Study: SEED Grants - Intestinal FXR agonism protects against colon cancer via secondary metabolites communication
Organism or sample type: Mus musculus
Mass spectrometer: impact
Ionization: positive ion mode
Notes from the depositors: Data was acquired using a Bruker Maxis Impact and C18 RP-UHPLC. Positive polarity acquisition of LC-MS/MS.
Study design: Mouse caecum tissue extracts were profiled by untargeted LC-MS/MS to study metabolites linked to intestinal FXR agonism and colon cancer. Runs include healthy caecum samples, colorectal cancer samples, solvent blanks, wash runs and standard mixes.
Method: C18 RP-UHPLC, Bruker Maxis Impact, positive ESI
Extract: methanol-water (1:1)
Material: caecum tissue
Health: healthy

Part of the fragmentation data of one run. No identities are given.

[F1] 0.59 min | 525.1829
120.0447 100
121.0466 12
138.0558 9
148.0584 9
214.0706 13
224.0741 6
241.0827 20
259.0885 9
388.1338 9
507.2443 5

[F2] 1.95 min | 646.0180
147.1185 7
291.0471 6
333.3534 7
394.0270 8
442.1802 6
459.1380 7
543.3176 6
644.0141 100
644.2978 9
646.0220 14

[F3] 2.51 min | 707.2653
150.0777 100
151.0826 7
362.0863 64
363.0894 11
456.7285 9
637.2653 27
637.7695 13
638.2624 6
666.2775 10
666.7955 9

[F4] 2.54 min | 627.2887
209.1044 11
213.1284 7
406.1192 9
415.1448 7
425.5031 9
542.0161 10
607.2280 7
614.2708 9
624.0311 100
625.0318 18

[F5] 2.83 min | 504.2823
130.0505 24
147.0770 53
172.1140 28
173.1169 12
199.1843 9
217.1367 100
218.1466 11
243.1337 11
245.1316 33
260.1619 24

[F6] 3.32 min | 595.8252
129.1025 19
173.1280 88
185.1653 30
201.1229 100
202.1228 26
213.1606 26
302.1651 31
314.2095 62
315.2040 23
435.1955 15

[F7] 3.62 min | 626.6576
129.1015 9
313.1421 4
477.9948 5
540.0067 5
541.0057 15
542.0079 7
560.0139 5
623.0286 59
624.0348 100
625.0374 15

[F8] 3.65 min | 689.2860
343.1628 65
344.1721 83
345.1781 21
361.1187 32
466.2390 20
469.2579 39
565.2996 37
591.3180 47
592.3210 22
689.2820 100

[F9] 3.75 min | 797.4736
185.1647 13
213.1598 15
227.1036 42
246.1431 15
340.1888 35
455.2072 9
472.2401 100
473.2446 25
585.3207 13
797.4731 15

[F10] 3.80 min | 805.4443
159.1114 27
187.1075 30
280.1678 44
298.1773 58
314.1482 27
397.2476 47
472.2766 100
473.2788 33
613.3345 30
619.3437 30

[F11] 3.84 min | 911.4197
229.0810 49
245.0767 55
358.1282 100
429.1969 20
457.1938 77
458.1986 24
668.2889 52
686.2945 35
781.3769 32
811.3052 42

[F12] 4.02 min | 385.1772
115.9656 9
238.0896 7
249.1650 7
255.1106 24
271.2063 7
283.1100 9
292.1135 7
331.2106 7
367.1750 8
385.1770 100

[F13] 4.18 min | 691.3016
129.1011 15
180.1026 100
181.1020 12
205.0973 12
301.1548 23
328.1604 12
399.1237 78
400.1254 20
470.2665 51
471.2691 16

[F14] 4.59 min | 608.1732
166.0855 8
180.1020 73
303.1715 10
311.1416 10
313.1491 8
339.1354 11
492.1223 8
549.1574 29
550.1652 13
608.1687 100

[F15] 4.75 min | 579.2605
151.1204 10
262.1396 9
269.1263 8
284.0815 8
386.1394 7
426.1846 8
537.2540 22
561.2814 9
577.3377 21
579.2617 100

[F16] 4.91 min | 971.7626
141.1009 23
143.1191 60
169.0968 27
171.1121 100
244.1674 25
951.2701 46
951.5268 71
951.7712 61
952.0251 45
952.2669 38

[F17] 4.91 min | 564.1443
359.2112 1
446.1180 3
447.1206 1
503.1370 4
504.1347 1
505.1319 51
506.1355 18
507.1347 2
562.1518 5
564.1448 100

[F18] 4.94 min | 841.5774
185.1281 63
215.1392 22
245.1840 21
284.1968 69
285.1992 19
298.2116 19
383.2625 23
484.3106 19
597.3945 22
841.5698 100

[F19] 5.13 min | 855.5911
185.1302 41
215.1410 22
245.1839 23
298.2120 81
301.2112 18
397.2804 26
480.3208 23
593.4052 25
611.4163 24
855.5887 100

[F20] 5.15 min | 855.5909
185.1278 59
215.1404 21
245.1858 23
284.1959 98
298.2127 24
328.2222 25
397.2796 30
480.3195 33
611.4136 21
855.5889 100

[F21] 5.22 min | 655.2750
95.0833 6
143.1198 7
301.1227 6
379.1826 6
568.1559 6
612.4133 7
619.3113 6
622.0264 11
635.3052 9
655.2748 100

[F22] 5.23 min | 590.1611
180.1014 2
472.1332 4
517.1372 1
529.1528 3
530.1543 1
531.1472 50
532.1513 18
533.1545 3
588.1654 6
590.1598 100

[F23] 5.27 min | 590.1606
180.1019 29
303.1710 11
343.1668 3
344.1725 3
472.1332 4
529.1514 3
531.1476 50
532.1494 18
588.1644 6
590.1600 100

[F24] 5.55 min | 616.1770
498.1467 5
529.1158 2
544.1542 2
555.1708 4
557.1634 50
558.1685 18
559.1692 4
575.3082 2
614.1800 5
616.1770 100

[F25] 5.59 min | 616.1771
140.0717 1
145.0165 1
498.1479 4
555.1746 3
556.1658 2
557.1620 40
558.1666 14
559.1756 4
614.1816 7
616.1763 100

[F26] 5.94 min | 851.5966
185.1281 37
298.2118 69
299.2167 17
310.2079 17
411.2977 28
441.3098 27
554.3881 17
607.4213 19
667.4732 27
851.5999 100

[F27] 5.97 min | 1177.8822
339.2678 6
357.2782 100
358.2816 23
359.2845 3
375.2890 16
376.2920 4
393.2999 2
767.5792 3
785.5898 13
786.5929 7

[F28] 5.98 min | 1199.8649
415.2812 100
416.2847 25
417.2875 3
419.1825 4
433.2921 25
434.2959 6
807.5724 19
808.5760 9
809.5781 2

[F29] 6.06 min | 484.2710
196.1100 13
197.1170 92
198.1227 12
201.1676 4
210.1311 4
211.1335 100
212.1362 17
299.2607 11
423.1880 5
484.2664 79

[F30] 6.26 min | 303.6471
104.1077 37
124.9990 59
136.9312 21
172.9529 27
184.0717 100
190.9655 56
198.9668 25
216.9780 56
227.0592 23
267.0904 20

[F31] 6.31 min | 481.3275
104.1078 9
123.1134 10
147.1171 12
161.1293 13
173.1347 10
177.1624 11
184.0733 14
199.1479 15
383.2975 10
481.3266 100

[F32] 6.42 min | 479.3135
111.1149 16
149.0939 23
184.0723 14
189.1270 13
287.1979 16
325.2749 22
326.2753 13
339.2753 15
433.2580 12
479.3122 100

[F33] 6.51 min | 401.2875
116.9725 1
129.0663 1
133.9732 2
135.1178 2
137.1304 2
228.9677 1
296.2947 28
297.2984 7
331.9498 1
401.2871 100

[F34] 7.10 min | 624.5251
323.2556 100
324.2592 22
325.2619 2
393.9723 1
455.9892 1
475.9942 1
477.9875 2
540.0079 5
558.0170 2
622.0293 41

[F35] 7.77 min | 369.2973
91.0538 7
105.0014 11
119.0861 7
153.0217 10
193.0402 8
227.0584 7
232.0584 7
325.1418 7
367.1959 69
369.2987 100

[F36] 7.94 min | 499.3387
98.9849 8
155.0101 15
162.9986 6
218.1214 8
246.2452 6
321.2707 6
355.2206 7
372.2111 25
484.3031 12
499.3424 100

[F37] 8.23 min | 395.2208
116.9755 24
148.9616 24
170.9952 32
173.0116 34
174.9899 100
177.0055 40
185.0101 38
189.0070 60
191.0008 30
203.0215 30

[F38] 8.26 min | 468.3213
140.0668 12
151.0734 5
172.0517 13
173.0552 4
187.0394 10
213.0877 5
231.1018 7
319.2592 30
320.2663 4
468.3220 100

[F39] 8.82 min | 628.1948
223.0638 66
225.0435 41
285.0101 34
299.0609 70
301.0601 30
303.0181 24
355.0719 100
356.0683 35
357.0686 26
359.0296 30

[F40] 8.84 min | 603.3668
99.0814 5
103.0408 5
157.0800 4
221.1561 4
263.1727 4
304.9654 5
483.2339 4
527.9445 4
601.4376 6
603.3651 100

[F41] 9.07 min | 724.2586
415.1090 3
629.1807 2
667.2023 9
668.2164 2
683.2344 100
684.2366 39
685.2299 48
686.2323 15
687.2288 2
701.2385 2

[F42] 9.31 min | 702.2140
223.0622 34
225.0414 24
285.0099 26
299.0642 34
300.0662 19
341.0161 19
355.0703 100
356.0677 33
359.0333 37
429.0915 21

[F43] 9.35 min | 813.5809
117.0898 50
140.0670 48
175.1319 76
313.1960 47
331.2167 50
447.2866 100
505.3319 74
563.3775 95
679.4653 48
738.5038 59

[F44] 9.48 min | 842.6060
117.0908 67
389.2478 59
447.2981 100
505.3329 66
563.3845 62
564.3812 67
621.4103 67
679.4628 66
737.5014 50
796.5401 48

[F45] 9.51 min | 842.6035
186.1255 40
284.8020 48
389.2661 53
447.2940 100
505.3327 80
563.3738 52
621.4286 53
679.4601 53
737.5237 37
795.5377 35

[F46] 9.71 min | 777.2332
223.0616 33
285.0145 39
297.0803 15
299.0609 72
300.0621 22
355.0718 100
356.0703 33
359.0301 64
360.0317 30
431.0868 16

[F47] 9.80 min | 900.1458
175.1322 100
233.1805 34
331.2112 33
447.2885 46
563.3729 63
621.4197 77
679.4784 50
737.5004 49
795.5396 58
796.5424 36

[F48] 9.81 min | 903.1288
215.1457 9
331.2054 10
447.2864 14
505.3372 12
563.3887 14
621.4107 14
679.4542 8
737.5042 10
853.5916 8
903.1326 100

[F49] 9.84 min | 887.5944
384.7452 11
389.2410 8
505.3334 11
563.3802 12
592.3736 14
621.4113 15
649.4065 11
766.4879 10
795.5556 12
887.5995 100

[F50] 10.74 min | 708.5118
495.2659 100
496.2700 32
551.3295 98
552.3314 38
607.3898 91
608.3934 40
663.4528 70
664.4540 29
706.4776 14
706.8116 13

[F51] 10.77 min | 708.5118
439.2079 16
495.2649 91
496.2692 33
551.3299 100
552.3320 40
553.3450 8
607.3918 99
608.3965 42
663.4544 66
664.4579 35

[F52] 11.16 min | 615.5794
221.0888 4
282.2803 5
290.9641 5
426.2886 4
444.9488 5
502.8967 4
559.1445 5
559.5175 32
613.3419 5
615.5748 100

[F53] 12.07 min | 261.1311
106.0639 6
109.0841 5
132.0455 7
164.0791 6
176.0784 7
178.0636 7
183.0945 5
201.1299 6
256.8909 6
261.1328 100

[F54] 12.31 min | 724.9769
582.0211 10
602.0167 6
681.9570 12
683.9497 20
685.9496 8
701.9622 100
702.9698 13
703.9573 41
711.9557 16
713.9510 7

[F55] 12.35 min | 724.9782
582.0206 8
602.0198 8
681.9515 12
683.9510 20
685.9479 10
701.9601 100
702.9693 13
703.9599 39
711.9571 12
724.9768 5

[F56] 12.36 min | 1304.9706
681.9539 5
683.9502 22
685.9506 7
701.9610 100
702.9630 19
703.9598 44
704.9666 6
711.9556 14
713.9533 5
1304.9706 16

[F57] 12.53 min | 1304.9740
681.9487 4
683.9512 20
685.9540 8
701.9620 100
702.9680 22
703.9596 42
704.9615 8
711.9634 16
713.9536 4
1304.9683 19
